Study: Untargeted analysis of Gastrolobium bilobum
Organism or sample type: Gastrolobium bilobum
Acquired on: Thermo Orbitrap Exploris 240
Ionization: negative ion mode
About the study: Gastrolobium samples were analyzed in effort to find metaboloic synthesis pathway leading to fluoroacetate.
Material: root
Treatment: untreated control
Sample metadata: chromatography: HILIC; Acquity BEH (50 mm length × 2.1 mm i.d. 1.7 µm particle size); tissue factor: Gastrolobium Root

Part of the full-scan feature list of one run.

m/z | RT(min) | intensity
246.927 | 0.46 | 1.3e5
206.910 | 0.46 | 1.0e5
352.992 | 0.46 | 9.2e4
130.992 | 0.46 | 6.2e4
304.087 | 0.46 | 5.5e5
385.848 | 0.46 | 1.6e5
273.096 | 0.46 | 1.5e5
233.878 | 0.46 | 1.1e5
220.927 | 0.46 | 8.9e4
351.861 | 0.46 | 6.8e4
243.883 | 0.46 | 1.7e5
226.909 | 0.46 | 1.6e5
247.899 | 0.46 | 1.5e5
204.086 | 0.46 | 7.0e4
248.887 | 0.46 | 4.7e4
288.911 | 0.47 | 2.4e5
399.830 | 0.47 | 9.9e4
310.860 | 0.47 | 5.6e4
233.930 | 0.47 | 5.4e4
311.857 | 0.47 | 2.5e5
184.032 | 0.47 | 1.1e5
365.849 | 0.47 | 9.7e4
163.918 | 0.47 | 5.5e4
129.976 | 0.47 | 7.5e4
190.051 | 0.47 | 6.2e4
116.929 | 0.48 | 2.3e5
316.921 | 0.48 | 2.0e5
103.921 | 0.48 | 1.3e5
177.908 | 0.48 | 1.2e5
373.809 | 0.48 | 1.1e5
128.960 | 0.48 | 7.5e4
316.910 | 0.48 | 6.9e4
336.949 | 0.48 | 4.5e4
224.871 | 0.48 | 1.6e5
197.907 | 0.48 | 1.2e5
387.843 | 0.48 | 7.6e4
145.919 | 0.48 | 7.2e4
248.930 | 0.48 | 5.2e4
281.042 | 0.48 | 2.5e5
316.931 | 0.48 | 1.1e5
